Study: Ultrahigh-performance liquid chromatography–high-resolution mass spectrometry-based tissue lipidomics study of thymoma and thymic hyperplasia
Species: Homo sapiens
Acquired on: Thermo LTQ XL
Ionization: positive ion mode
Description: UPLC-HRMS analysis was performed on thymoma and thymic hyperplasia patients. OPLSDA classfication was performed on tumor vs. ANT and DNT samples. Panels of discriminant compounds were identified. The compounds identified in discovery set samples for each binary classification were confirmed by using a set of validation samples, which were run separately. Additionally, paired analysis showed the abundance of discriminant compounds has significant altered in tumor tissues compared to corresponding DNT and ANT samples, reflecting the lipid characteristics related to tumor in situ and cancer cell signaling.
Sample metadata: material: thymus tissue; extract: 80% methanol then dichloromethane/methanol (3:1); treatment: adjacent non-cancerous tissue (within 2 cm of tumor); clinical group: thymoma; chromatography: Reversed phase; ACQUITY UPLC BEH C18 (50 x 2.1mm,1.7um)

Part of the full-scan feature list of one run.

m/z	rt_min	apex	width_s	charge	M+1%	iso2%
815.550	7.28	1.2e4	20	-	-	-
429.416	7.28	8.5e3	44	-	-	-
601.501	7.28	7.6e3	3	-	-	-
683.543	7.28	6.8e3	19	-	-	-
784.521	7.29	1.8e4	19	-	-	-
429.396	7.29	1.5e4	11	-	-	-
784.665	7.29	1.5e4	33	1	59	-
716.506	7.29	8.5e3	24	-	-	-
758.597	7.31	2.5e4	19	-	-	-
784.636	7.31	2.2e4	36	1	29	-
250.956	7.31	2.1e4	32	-	-	-
614.177	7.31	1.8e4	10	1	30	-
115.123	7.31	1.4e4	38	-	-	-
785.616	7.31	1.4e4	12	-	-	-
810.580	7.31	7.3e3	7	1	70	-
716.494	7.31	6.6e3	10	-	-	-
822.599	7.32	1.2e4	21	-	-	-
427.389	7.32	9.5e3	56	-	-	-
428.337	7.32	9.2e3	46	-	-	-
564.390	7.32	6.8e3	18	-	-	-
189.102	7.34	3.4e4	57	-	-	-
692.559	7.34	2.0e4	22	1	51	-
748.576	7.34	1.9e4	20	-	-	-
746.589	7.34	8.4e3	7	-	-	-
189.097	7.34	7.2e3	73	-	-	-
273.254	7.34	7.1e3	30	-	-	-
601.496	7.34	6.2e3	18	-	-	-
144.102	7.34	6.2e3	11	-	-	-
768.687	7.36	1.2e4	21	-	-	-
130.159	7.36	1.2e4	19	-	-	-
784.651	7.36	8.6e3	10	-	-	-
638.215	7.36	8.1e3	8	1	49	-
116.143	7.37	2.6e4	16	-	-	-
840.564	7.37	1.5e4	18	-	-	-
748.547	7.37	7.8e3	5	-	-	-
759.614	7.37	6.3e3	5	-	-	-
406.329	7.39	7.2e4	53	1	18	-
113.107	7.40	2.4e4	57	-	-	-
767.686	7.40	2.1e4	27	-	-	-
436.341	7.40	1.2e4	15	-	-	-
758.519	7.40	8.8e3	7	-	-	-
800.558	7.40	8.4e3	14	1	39	-
431.411	7.42	1.4e4	31	-	-	-
760.595	7.42	1.1e4	7	-	-	-
184.073	7.42	1.0e4	34	-	-	-
614.187	7.42	9.3e3	14	-	-	-
812.570	7.42	7.0e3	7	-	-	-
758.501	7.42	6.0e3	7	-	-	-
200.138	7.43	1.4e4	17	-	-	-
429.373	7.43	1.0e4	10	-	-	-
104.107	7.43	7.4e3	51	-	-	-
742.610	7.45	5.7e4	11	-	-	-
742.635	7.45	2.1e4	5	1	42	-
742.527	7.45	1.8e4	5	-	-	-
742.488	7.45	9.1e3	11	-	-	-
823.602	7.45	8.9e3	20	-	-	-
745.548	7.45	8.3e3	22	-	-	-
742.623	7.47	2.1e4	23	-	-	-
111.091	7.47	1.8e4	43	-	-	-
797.610	7.47	1.5e4	21	-	-	-
742.697	7.47	1.0e4	8	-	-	-
966.073	7.47	6.8e3	4	-	-	-
423.306	7.47	6.2e3	29	-	-	-
330.337	7.48	9.4e3	74	-	-	-
780.529	7.48	9.2e3	6	-	-	-
336.326	7.48	8.8e3	20	-	-	-
611.199	7.48	8.4e3	8	-	-	-
858.543	7.48	8.3e3	12	-	-	-
384.337	7.50	1.7e4	29	1	33	-
612.194	7.50	1.1e4	12	-	-	-
909.545	7.50	8.2e3	7	-	-	-
130.086	7.50	6.5e3	9	-	-	-
338.323	7.50	6.2e3	19	-	-	-
568.566	7.50	5.9e3	11	-	-	-
718.576	7.51	3.0e4	32	-	-	-
198.276	7.51	2.1e4	3	-	-	-
103.123	7.51	1.5e4	26	-	-	-
200.140	7.51	1.3e4	7	-	-	-
705.577	7.51	1.2e4	35	-	-	-
185.646	7.51	1.1e4	22	-	-	-
764.555	7.53	2.5e4	21	-	-	-
836.615	7.53	2.5e4	11	-	-	-
743.521	7.53	1.2e4	9	-	-	-
810.524	7.53	1.1e4	19	1	60	-
151.035	7.53	1.1e4	9	-	-	-
443.395	7.53	9.8e3	42	-	-	-
675.677	7.53	7.1e3	12	-	-	-
742.723	7.53	6.8e3	19	-	-	-
572.441	7.53	6.5e3	30	-	-	-
742.450	7.53	6.2e3	18	-	-	-
784.542	7.53	5.9e3	6	-	-	-
412.378	7.54	1.4e4	55	-	-	-
875.531	7.54	9.2e3	12	-	-	-
429.359	7.54	8.7e3	7	-	-	-
886.629	7.54	8.1e3	20	-	-	-
556.493	7.54	7.6e3	24	-	-	-
280.264	7.54	7.3e3	10	-	-	-
743.499	7.54	6.6e3	17	-	-	-
384.326	7.54	6.6e3	23	-	-	-
758.506	7.54	6.2e3	12	-	-	-
796.610	7.56	7.2e4	20	-	-	-
742.529	7.56	2.1e4	7	-	-	-
457.436	7.56	9.5e3	33	-	-	-
769.621	7.56	7.9e3	7	-	-	-
794.573	7.56	7.9e3	10	-	-	-
966.053	7.56	7.4e3	6	-	-	-
810.581	7.56	7.1e3	14	-	-	-
758.525	7.56	6.9e3	10	-	-	-
744.620	7.56	6.6e3	10	-	-	-
765.559	7.57	1.1e4	21	-	-	-
800.547	7.57	1.0e4	32	-	-	-
780.633	7.57	7.2e3	53	-	-	-
791.569	7.57	6.8e3	25	-	-	-
742.433	7.57	6.3e3	12	3	94	-
522.524	7.59	4.3e4	19	-	-	-
572.488	7.59	1.5e4	21	-	-	-
603.513	7.59	6.2e3	8	-	-	-
742.511	7.60	1.8e4	20	1	50	-
742.647	7.60	1.8e4	23	1	33	-
742.499	7.62	1.2e4	18	-	-	-
724.581	7.62	9.9e3	19	-	-	-
603.482	7.62	8.8e3	8	-	-	-
724.605	7.62	6.9e3	7	-	-	-
198.264	7.64	2.0e4	5	-	-	-
339.345	7.64	1.7e4	37	-	-	-
719.579	7.64	1.5e4	30	1	29	-
523.527	7.64	1.4e4	19	-	-	-
742.664	7.64	1.2e4	19	-	-	-
815.563	7.64	6.1e3	19	-	-	-
771.599	7.65	2.6e4	18	-	-	-
743.614	7.65	1.8e4	21	-	-	-
768.628	7.65	1.4e4	18	-	-	-
788.583	7.65	9.7e3	20	-	-	-
788.503	7.65	8.0e3	11	-	-	-
768.640	7.65	7.1e3	29	-	-	-
200.139	7.67	1.7e4	15	-	-	-
904.616	7.67	1.7e4	17	-	-	-
742.628	7.67	1.5e4	8	1	54	-
744.553	7.67	1.4e4	18	-	-	-
808.479	7.67	6.0e3	20	-	-	-
792.553	7.68	2.0e4	22	-	-	-
205.075	7.68	9.2e3	36	-	-	-
181.135	7.68	7.0e3	24	-	-	-
840.496	7.68	6.6e3	20	-	-	-
244.191	7.68	6.6e3	76	-	-	-
821.623	7.70	2.1e4	19	-	-	-
742.650	7.70	9.0e3	6	-	-	-
742.711	7.70	6.5e3	6	-	-	-
861.618	7.70	6.0e3	16	-	-	-
674.512	7.71	2.9e4	20	1	39	11
724.566	7.71	2.4e4	15	-	-	-
384.337	7.71	1.5e4	11	-	-	-
603.492	7.71	1.4e4	10	-	-	-
725.513	7.71	1.3e4	11	-	-	-
794.579	7.71	9.6e3	22	-	-	-
758.609	7.71	7.8e3	10	-	-	-
769.632	7.71	7.5e3	13	-	-	-
784.552	7.71	7.0e3	6	-	-	-
174.128	7.71	6.7e3	6	-	-	-
601.502	7.71	6.2e3	6	-	-	-
130.086	7.71	6.2e3	6	-	-	-
724.557	7.73	3.5e4	11	1	44	-
798.600	7.73	3.2e4	24	-	-	-
724.500	7.73	3.1e4	10	1	43	-
382.332	7.73	1.9e4	57	-	-	-
429.375	7.73	1.5e4	9	-	-	-
785.609	7.73	1.3e4	7	-	-	-
788.515	7.73	1.1e4	13	-	-	-
758.542	7.73	1.0e4	13	-	-	-
856.579	7.73	7.3e3	18	-	-	-
966.088	7.73	6.9e3	7	-	-	-
820.620	7.74	3.9e4	19	-	-	-
768.556	7.74	2.5e4	26	1	66	-
768.617	7.74	2.1e4	25	1	41	-
750.570	7.74	2.0e4	6	-	-	-
384.357	7.74	1.9e4	58	-	-	-
750.514	7.74	1.6e4	7	1	44	-
742.517	7.74	1.5e4	13	-	-	-
724.470	7.74	1.2e4	16	-	-	-
768.687	7.74	7.6e3	12	-	-	-
826.557	7.74	7.5e3	33	-	-	-
794.583	7.74	7.4e3	20	-	-	-
835.583	7.74	7.3e3	10	-	-	-
603.513	7.74	7.0e3	17	-	-	-
835.637	7.74	6.9e3	12	-	-	-
768.528	7.74	6.7e3	9	-	-	-
772.555	7.74	6.1e3	10	-	-	-
384.323	7.74	5.9e3	20	-	-	-
906.606	7.76	5.9e4	12	1	49	-
680.502	7.76	9.3e3	20	-	-	-
318.300	7.76	6.1e3	72	-	-	-
724.594	7.77	9.6e3	18	-	-	-
706.513	7.77	6.5e3	18	-	-	-
708.533	7.77	6.2e3	10	-	-	-
1052.709	7.77	6.1e3	17	-	-	-
736.543	7.79	1.5e4	18	1	51	-
429.368	7.79	1.2e4	24	-	-	-
860.614	7.79	1.1e4	6	-	-	-
114.091	7.79	7.5e3	46	-	-	-
724.459	7.79	6.1e3	17	-	-	-
